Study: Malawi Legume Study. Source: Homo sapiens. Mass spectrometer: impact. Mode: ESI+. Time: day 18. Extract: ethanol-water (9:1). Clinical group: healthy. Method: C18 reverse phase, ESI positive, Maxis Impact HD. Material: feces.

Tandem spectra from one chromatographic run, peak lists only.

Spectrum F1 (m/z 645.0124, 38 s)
645.021;100
380.020;46
533.169;42
323.193;31
637.715;30
551.019;29
172.956;28
514.391;28
459.849;27
470.925;27

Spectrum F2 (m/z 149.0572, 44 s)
149.061;100
125.062;14
126.081;13
126.042;11
84.956;11
105.019;10
120.023;10
131.976;10
105.034;9
80.992;8

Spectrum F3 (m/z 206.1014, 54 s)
188.070;100
146.060;40
118.063;18
144.080;16
189.076;14
142.064;8
143.071;7
147.061;7
159.089;6
132.082;6

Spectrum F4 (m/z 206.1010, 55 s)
188.070;100
146.059;46
144.080;14
189.075;11
118.067;11
159.093;7
132.077;6
147.064;5
142.065;4
143.072;4

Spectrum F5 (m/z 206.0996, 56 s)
188.071;100
146.059;27
189.075;11
118.063;8
144.080;7
206.099;4
159.093;4
132.080;3
170.057;2
142.062;2

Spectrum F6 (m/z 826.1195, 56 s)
622.027;100
205.091;17
188.074;15
635.814;12
203.052;11
416.325;10
621.971;10
144.061;8
272.939;8
560.931;8

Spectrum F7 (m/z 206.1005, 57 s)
188.070;100
146.060;37
189.074;14
118.065;10
159.092;9
144.080;9
170.058;5
143.071;5
132.081;5
147.066;4

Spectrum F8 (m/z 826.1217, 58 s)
622.030;100
205.097;29
188.069;22
623.033;22
660.907;14
206.049;10
287.949;10
203.046;9
429.964;9
741.411;9

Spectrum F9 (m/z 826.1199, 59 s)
622.030;100
188.069;41
623.036;33
205.093;19
611.150;14
146.057;12
679.690;12
681.057;12
542.668;12
644.014;12

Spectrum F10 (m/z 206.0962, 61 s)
188.070;100
146.059;55
118.064;19
189.074;14
159.090;10
144.079;8
170.057;8
142.064;8
132.076;6
130.065;4

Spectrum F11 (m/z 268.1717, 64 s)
250.142;100
137.061;67
268.174;32
251.153;25
138.060;16
203.086;11
85.104;9
242.155;8
176.934;6
217.095;6

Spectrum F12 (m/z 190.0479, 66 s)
190.050;100
163.025;17
138.034;12
167.988;12
186.919;12
145.081;11
148.956;10
155.969;10
162.055;9
149.962;8

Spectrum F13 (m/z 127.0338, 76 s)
84.958;100
108.048;21
120.080;11
102.971;10
109.995;8
85.065;6

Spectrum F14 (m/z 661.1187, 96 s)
453.059;100
282.030;51
471.072;19
264.012;16
300.037;12
454.063;10
602.038;10
411.074;9
485.976;9
319.966;8

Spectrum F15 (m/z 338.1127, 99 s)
336.228;100
206.119;66
232.984;37
282.015;34
307.037;28
330.857;27
283.035;24
241.116;23
306.995;22
164.064;21

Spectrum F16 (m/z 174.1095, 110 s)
128.106;100
118.088;71
174.111;38
134.065;22
104.075;19
150.010;19
84.960;17
160.081;11
119.020;10
105.077;9

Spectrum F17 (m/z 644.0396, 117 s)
641.001;100
603.024;78
600.146;64
177.921;63
381.467;58
433.885;58
581.827;56
293.004;54
157.028;53
341.073;51

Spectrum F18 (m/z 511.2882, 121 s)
511.291;100
129.139;16
366.136;15
476.048;14
384.652;14
140.069;13
380.939;12
330.021;12
230.154;11
329.825;11

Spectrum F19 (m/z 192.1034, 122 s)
192.103;100
135.046;17
174.085;14
133.095;11
149.050;9
167.979;9
168.050;9
133.063;9
139.981;9
108.121;9

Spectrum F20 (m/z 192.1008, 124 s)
167.965;100
150.092;92
169.981;61
135.045;57
134.062;47
149.086;41
166.992;39
139.984;31

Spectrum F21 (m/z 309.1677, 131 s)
309.167;100
262.205;16
283.059;13
241.030;11
93.058;11
257.109;11
163.150;10
257.030;10
226.136;10
178.013;8

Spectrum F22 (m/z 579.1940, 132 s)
293.015;100
271.033;19
294.020;17
215.133;11
302.917;9
519.148;8
310.916;8
470.005;7
157.017;6
191.926;6

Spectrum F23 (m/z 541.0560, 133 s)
271.032;100
156.011;84
272.036;17
273.031;7
408.814;6
135.054;5
268.058;5
274.026;5
206.953;5
169.927;5

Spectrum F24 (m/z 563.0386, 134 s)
293.013;100
294.017;20
311.025;15
295.009;13
271.032;12
156.008;11
292.971;7
295.111;7
290.123;5
151.041;5

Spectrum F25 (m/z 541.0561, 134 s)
271.032;100
156.009;30
272.032;10
270.978;6
269.181;5
430.669;5
293.029;4
273.030;4
363.006;4
177.060;4

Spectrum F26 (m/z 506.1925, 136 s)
315.133;100
506.195;56
478.199;31
316.144;23
269.132;20
254.117;13
119.074;12
136.077;12
461.172;10
489.157;8

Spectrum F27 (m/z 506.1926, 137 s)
315.135;100
506.188;29
478.192;25
269.133;16
298.111;15
252.106;15
254.115;11
136.075;11
119.071;10
428.449;8

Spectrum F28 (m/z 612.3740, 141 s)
118.086;100
495.294;45
521.037;13
277.109;11
357.022;10
251.077;9
511.087;9
131.005;8
438.519;8
515.140;8

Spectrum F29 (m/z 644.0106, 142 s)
644.010;100
482.125;10
177.007;10
533.519;9
439.307;8
522.062;8
241.164;7
281.131;7
338.070;7
463.961;7

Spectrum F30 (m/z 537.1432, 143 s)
241.040;100
223.028;95
389.091;72
371.079;64
372.088;27
205.018;23
242.044;23
259.049;15
260.056;11
206.020;9

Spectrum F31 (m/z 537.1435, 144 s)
241.038;100
223.029;78
389.092;70
371.083;52
205.015;27
259.048;23
372.085;16
131.090;9
368.084;9
187.003;8

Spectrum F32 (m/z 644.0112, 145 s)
644.012;100
486.936;13
477.095;13
545.508;11
201.129;11
500.994;11
622.039;10
432.029;10
568.542;10
293.105;10

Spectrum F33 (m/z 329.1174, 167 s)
329.116;100
184.043;45
126.054;14
299.089;14
305.144;9
166.032;8
300.703;7
169.088;7
214.979;6
157.057;6

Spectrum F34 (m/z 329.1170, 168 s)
329.118;100
184.045;36
184.009;13
181.058;8
115.019;7
212.049;7
143.154;6
201.003;6
185.046;6
308.035;6

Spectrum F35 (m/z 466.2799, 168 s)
466.283;100
448.270;14
137.062;12
149.057;10
349.215;9
243.113;8
274.999;7
328.049;7
130.084;6
177.056;6

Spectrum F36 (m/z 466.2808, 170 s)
466.277;100
420.278;7
405.033;5
137.054;5
143.104;5
464.204;5
382.115;5
346.208;5
463.301;5
223.899;4

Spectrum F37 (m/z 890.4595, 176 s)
890.465;100
457.260;32
227.099;29
165.102;17
566.322;14
340.187;12
622.033;12
276.132;12
341.210;11
260.119;11

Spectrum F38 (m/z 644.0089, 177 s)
644.012;100
527.536;10
641.002;10
337.208;9
641.508;9
424.743;8
414.964;8
594.051;7
641.946;7
258.064;7

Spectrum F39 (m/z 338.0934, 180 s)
214.958;100
124.992;89
130.048;86
308.099;83
297.998;81
324.651;81
222.064;78
84.079;75
235.129;75
102.969;72

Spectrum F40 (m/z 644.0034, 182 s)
644.003;100
540.021;12
250.094;12
497.247;12
545.377;12
586.221;12
421.221;11
538.757;10
223.998;10
235.121;10

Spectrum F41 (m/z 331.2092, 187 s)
331.206;100
149.058;13
329.192;8
84.078;6
321.653;6
324.191;6
300.179;6
176.047;6
122.073;6
177.020;6

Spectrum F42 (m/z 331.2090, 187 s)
331.208;100
149.059;22
329.188;10
116.002;4
262.113;4
276.049;3
194.946;3
311.252;3
171.097;3
274.821;3

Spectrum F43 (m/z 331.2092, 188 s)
331.210;100
149.061;13
329.193;10
86.096;3
149.036;3
233.070;2
271.100;2
272.992;2
202.953;2
309.880;2

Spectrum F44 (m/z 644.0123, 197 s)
644.011;100
180.106;20
518.021;16
498.272;11
503.384;11
598.304;11
523.031;11
614.264;11
299.146;10
332.200;10

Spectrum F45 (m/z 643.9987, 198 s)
215.136;100
177.053;50
431.264;43
557.169;42
564.106;39
401.234;38
199.108;37
84.078;36
482.193;35
294.075;34

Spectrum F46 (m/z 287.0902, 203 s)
287.092;100
193.051;24
123.043;18
133.028;12
265.078;11
107.044;10
167.033;9
111.036;9
209.119;8
285.128;8

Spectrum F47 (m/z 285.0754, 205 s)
285.075;100
270.056;15
242.059;6
139.056;3
168.054;2
197.056;2
131.021;2
196.050;2
283.212;2
130.076;2

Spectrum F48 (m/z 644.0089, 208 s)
644.013;100
313.678;10
285.125;9
295.144;9
427.847;9
602.020;9
206.111;8
593.290;8
115.037;8
443.169;7

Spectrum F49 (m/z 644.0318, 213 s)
641.298;100
558.195;73
386.176;62
300.986;59
374.115;59
425.987;59
581.616;57
276.114;55
622.225;55
283.115;54

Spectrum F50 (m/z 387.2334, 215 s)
387.239;100
371.256;26
181.085;14
352.102;14
343.118;14
368.176;13
376.239;13
83.049;12
224.149;12
326.093;12

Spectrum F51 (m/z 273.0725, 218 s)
273.075;100
123.044;32
179.031;16
151.042;11
107.049;11
255.072;10
227.072;10
203.074;7
232.095;7
250.135;7

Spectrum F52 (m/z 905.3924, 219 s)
905.390;100
237.086;11
655.077;10
301.156;9
903.318;9
795.709;8
306.172;8
445.983;8
787.953;8
665.739;8

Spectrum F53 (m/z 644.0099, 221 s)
644.014;100
570.271;17
285.156;16
463.225;15
299.208;13
525.975;12
550.737;12
210.076;12
181.050;11
483.491;10

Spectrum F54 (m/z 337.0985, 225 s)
131.069;100
326.114;88
319.174;86
324.141;74
331.219;74
93.033;67
166.081;65
252.154;60
288.984;60
163.070;58

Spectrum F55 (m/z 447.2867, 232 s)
447.290;100
238.147;15
400.038;11
82.030;10
142.073;9
293.685;9
127.085;9
283.237;9
156.104;9
229.906;9

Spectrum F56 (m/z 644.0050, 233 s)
644.009;100
641.389;12
127.090;10
577.463;10
419.425;9
535.062;9
641.005;9
581.566;9
603.018;9
253.102;8

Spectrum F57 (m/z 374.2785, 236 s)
355.264;100
356.265;20
159.118;15
374.277;12
337.250;12
107.085;7
214.175;7
357.276;6
133.099;5
185.134;5

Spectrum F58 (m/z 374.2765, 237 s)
355.263;100
356.258;22
171.119;18
337.243;16
288.986;15
237.171;13
213.164;12
199.135;11
193.125;10
160.131;10

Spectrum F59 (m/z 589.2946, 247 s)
343.164;100
344.168;23
464.226;21
465.226;16
386.182;8
411.225;8
527.992;8
303.167;7
390.175;7
587.284;7

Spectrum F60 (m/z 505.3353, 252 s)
505.331;100
414.703;12
481.018;12
311.300;12
116.059;10
393.008;10
414.083;10
141.074;10
239.165;9
413.486;9

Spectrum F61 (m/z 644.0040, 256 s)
644.009;100
605.288;14
175.068;10
385.094;10
566.010;10
641.016;10
339.283;10
577.407;9
563.953;9
411.129;9

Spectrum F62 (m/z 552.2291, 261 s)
529.217;100
413.233;38
511.212;25
531.216;23
431.250;22
395.224;21
513.205;17
279.224;12
449.262;12
329.710;11

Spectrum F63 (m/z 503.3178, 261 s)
503.318;100
442.162;13
487.655;10
279.230;10
391.277;9
285.194;9
483.357;9
496.250;9
258.170;8
369.106;8

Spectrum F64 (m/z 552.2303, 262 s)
529.213;100
413.236;49
493.191;39
395.226;37
511.207;32
530.217;26
431.245;25
414.245;16
432.256;16
190.956;15

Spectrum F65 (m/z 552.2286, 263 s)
529.214;100
511.205;47
413.237;46
530.216;45
395.222;20
494.199;19
512.199;18
493.195;16
255.095;15
431.251;15

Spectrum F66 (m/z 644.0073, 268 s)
644.015;100
641.018;15
395.265;14
609.611;12
297.839;11
327.151;11
129.053;10
212.911;10
259.825;10
303.015;10

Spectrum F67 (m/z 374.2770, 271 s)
355.263;100
356.267;28
239.179;10
374.276;9
245.153;8
159.116;7
213.164;7
254.203;6
337.252;6
145.101;6

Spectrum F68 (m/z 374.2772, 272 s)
355.263;100
356.266;28
239.180;10
374.277;9
245.152;8
213.164;8
254.202;6
159.116;6
337.252;6
199.147;6

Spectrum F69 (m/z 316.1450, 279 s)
180.102;100
303.171;39
149.060;36
240.056;27
222.045;18
124.076;18
181.104;11
150.065;10
304.181;9
255.161;8

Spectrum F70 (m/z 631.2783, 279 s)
631.276;100
347.122;56
365.141;48
140.066;30
506.200;21
377.143;13
366.142;12
524.203;11
222.042;10
367.140;10

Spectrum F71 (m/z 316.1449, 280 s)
180.102;100
303.170;39
149.061;37
240.053;24
166.085;17
124.074;15
150.061;13
222.046;13
181.109;11
246.160;9

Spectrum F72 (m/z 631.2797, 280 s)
631.281;100
140.070;63
365.139;35
347.130;21
141.073;19
508.197;13
240.053;11
180.105;10
383.131;10
509.210;9

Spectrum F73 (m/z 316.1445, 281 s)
180.102;100
149.062;74
303.170;57
240.053;36
124.075;31
150.062;25
120.080;15
180.075;15
181.107;13
255.166;13

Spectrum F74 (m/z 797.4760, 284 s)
797.472;100
441.370;79
423.365;62
442.384;48
424.372;37
635.414;30
159.027;24
617.396;24
141.019;23
425.367;18

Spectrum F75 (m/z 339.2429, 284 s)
337.106;100
240.053;8
268.078;8
127.041;8
157.094;7
201.026;7
249.941;7
225.120;6
163.072;6
256.184;6

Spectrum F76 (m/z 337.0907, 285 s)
180.104;100
303.177;62
258.064;51
82.064;46
335.105;42
191.106;41
241.037;38
163.128;36
166.087;36
335.219;36

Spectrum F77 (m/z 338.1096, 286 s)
180.105;100
240.054;69
316.142;56
201.132;39
214.839;37
275.104;36
214.100;35
234.004;34
265.087;32
284.773;32

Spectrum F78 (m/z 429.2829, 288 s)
429.279;100
419.221;24
419.736;13
187.143;8
133.064;8
414.315;8
413.308;7
317.924;7
427.280;7
289.170;7

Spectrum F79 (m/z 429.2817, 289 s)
429.285;100
413.306;44
419.221;24
145.100;22
419.722;12
367.304;10
387.238;10
414.320;10
389.244;9
254.199;9

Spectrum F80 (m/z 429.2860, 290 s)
429.282;100
413.311;30
145.099;9
381.240;8
340.797;8
191.141;7
314.021;7
182.035;7
189.089;7
159.117;6

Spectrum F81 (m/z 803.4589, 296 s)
803.457;100
400.204;10
785.505;9
409.243;9
186.047;9
505.689;8
488.984;8
484.185;7
555.107;7
763.274;7

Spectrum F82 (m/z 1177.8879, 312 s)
357.279;100
785.594;32
358.283;25
786.595;19
375.290;9
787.598;5
359.289;5
339.271;3
749.570;3
195.143;3

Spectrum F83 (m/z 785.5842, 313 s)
357.279;100
358.282;39
375.287;13
357.221;10
359.287;7
785.587;5
626.228;4
189.166;4
161.130;4
357.363;4

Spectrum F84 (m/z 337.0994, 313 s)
335.220;100
81.070;51
328.671;29
276.986;28
266.059;26
224.239;25
133.067;25
267.958;25
247.156;23
115.057;22

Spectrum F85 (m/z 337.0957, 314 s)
335.230;100
335.174;78
279.723;67
279.997;67
256.986;61
313.000;55
277.203;51
306.681;51
182.049;47
232.855;47

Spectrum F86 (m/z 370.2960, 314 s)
370.298;100
85.026;20
351.288;15
124.000;13
368.282;12
311.218;12
307.830;11
142.047;10
359.714;10
140.029;9

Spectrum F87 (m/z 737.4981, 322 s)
737.505;100
184.074;11
734.551;10
338.813;9
701.291;8
132.103;7
618.073;7
79.052;7
671.009;7
722.806;6

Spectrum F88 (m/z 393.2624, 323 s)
393.259;100
391.334;14
332.153;9
353.681;9
334.016;7
339.209;6
369.028;5
273.098;5
156.079;5
371.160;5

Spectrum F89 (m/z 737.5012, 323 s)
737.504;100
226.964;5
475.211;5
490.972;5
197.128;5
349.150;5
499.372;5
721.498;5
316.064;4
517.180;4

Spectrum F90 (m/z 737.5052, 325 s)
737.502;100
184.073;3
197.163;2
420.182;2
734.353;2
625.935;2
688.672;2
144.987;2
508.162;2
285.142;1

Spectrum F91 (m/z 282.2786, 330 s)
190.963;100
226.123;93
253.273;84
231.146;67
79.052;64
279.902;60
97.102;58
190.024;58
165.122;56
180.930;56

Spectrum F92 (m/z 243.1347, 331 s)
243.135;100
144.060;14
112.996;11
210.112;11
154.126;10
182.154;10
185.058;10
225.099;9
116.071;8
152.887;7

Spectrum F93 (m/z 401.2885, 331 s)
401.287;100
383.326;17
193.878;9
382.029;9
147.118;7
92.946;7
201.160;7
103.121;6
356.984;6
388.706;6

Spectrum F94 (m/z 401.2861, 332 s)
401.288;100
383.324;13
384.336;11
319.135;9
212.158;9
386.994;9
398.722;8
193.092;8
399.303;8
206.042;8

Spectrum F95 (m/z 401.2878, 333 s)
401.289;100
381.236;14
399.320;9
311.146;7
95.082;7
269.165;7
93.070;6
132.068;6
175.145;6
378.665;6

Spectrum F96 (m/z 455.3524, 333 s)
455.356;100
437.346;50
261.183;39
135.114;28
289.220;23
313.277;23
219.173;22
121.100;18
175.150;16
201.168;16

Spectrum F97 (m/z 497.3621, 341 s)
497.361;100
457.366;18
421.337;14
313.267;13
161.128;12
139.074;11
153.131;10
81.067;10
494.322;10
370.282;9

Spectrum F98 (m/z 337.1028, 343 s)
337.105;100
307.203;14
176.094;6
197.105;6
335.202;6
327.268;5
84.080;5
265.144;5
266.176;5
95.081;4

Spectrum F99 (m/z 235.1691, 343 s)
235.172;100
179.105;25
186.995;9
193.008;9
194.099;9
165.087;9
169.989;9
220.196;7
219.064;6
212.003;6

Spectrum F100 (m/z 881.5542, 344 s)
407.183;100
408.185;28
440.286;14
645.017;10
175.964;10
837.176;10
217.165;10
458.106;10
819.047;10
830.500;9

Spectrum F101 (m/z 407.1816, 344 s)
407.182;100
362.228;15
282.202;14
336.732;13
363.178;10
373.244;8
323.194;8
390.251;8
130.898;8
195.951;8

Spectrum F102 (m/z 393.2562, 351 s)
393.261;100
163.151;9
372.716;9
221.205;8
284.708;8
228.099;7
276.924;7
317.148;7
246.146;6
292.161;6

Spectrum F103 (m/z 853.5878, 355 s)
853.586;100
381.135;4
850.634;4
540.029;3
852.032;3
502.222;3
754.139;3
586.121;3
677.735;3
421.234;3

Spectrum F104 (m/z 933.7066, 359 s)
635.458;100
355.216;98
476.281;67
337.204;52
636.457;42
356.219;31
433.236;31
477.284;29
243.092;26
313.268;19

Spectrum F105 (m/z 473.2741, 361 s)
433.233;100
313.275;23
195.000;17
471.327;13
415.225;12
355.213;10
434.233;9
135.121;8
429.252;7
468.214;7

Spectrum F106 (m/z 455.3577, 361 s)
313.274;100
314.279;25
436.282;11
282.280;9
437.289;7
393.240;5
216.064;4
155.012;3
394.243;3
283.284;3

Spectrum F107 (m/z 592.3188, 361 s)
301.154;100
303.169;37
180.102;27
302.157;15
466.240;8
299.139;7
228.118;5
592.320;5
124.078;5
343.160;4

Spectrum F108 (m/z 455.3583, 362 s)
313.274;100
314.278;28
436.281;18
282.281;9
216.065;8
393.242;7
437.289;6
155.010;3
315.276;3
85.102;2

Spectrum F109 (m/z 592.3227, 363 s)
301.155;100
303.170;40
180.101;23
302.155;18
343.174;11
214.144;10
304.175;8
467.234;7
466.235;7
299.142;6

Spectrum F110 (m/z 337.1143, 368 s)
274.175;100
333.891;90
305.140;82
166.085;74
179.967;74
334.198;74
258.186;68
270.259;68
109.100;66
223.029;66

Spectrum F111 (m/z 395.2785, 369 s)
395.278;100
393.350;15
110.072;13
393.254;10
156.076;10
224.996;7
143.011;6
345.106;6
367.922;6
376.126;6

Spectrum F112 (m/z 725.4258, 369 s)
725.428;100
171.064;9
691.297;9
679.611;8
246.224;7
723.512;7
672.726;7
229.194;7
669.013;6
239.112;6

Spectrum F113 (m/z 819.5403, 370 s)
819.541;100
184.073;19
626.851;13
420.283;13
356.269;12
256.218;10
494.061;9
220.051;9
669.071;9
179.006;8

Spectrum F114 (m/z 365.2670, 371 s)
365.268;100
363.248;15
133.095;10
334.789;9
111.118;9
345.753;9
363.335;7
359.259;6
215.181;6
246.931;6

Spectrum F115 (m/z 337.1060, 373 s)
337.105;100
79.053;9
75.922;8
254.797;8
170.058;7
325.694;6
156.009;6
317.175;6
319.309;6
303.162;5

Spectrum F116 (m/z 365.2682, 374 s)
365.267;100
363.251;35
354.167;7
282.086;6
345.696;6
337.197;5
164.084;5
291.017;4
307.268;4
95.084;4

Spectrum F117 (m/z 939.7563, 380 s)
639.489;100
357.232;42
339.222;39
640.492;37
375.243;20
345.239;14
321.211;8
641.494;8
358.236;8
340.224;7

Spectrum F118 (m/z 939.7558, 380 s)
639.489;100
357.231;42
640.492;38
339.221;36
345.238;20
375.243;18
641.495;9
321.211;8
358.234;7
340.225;7
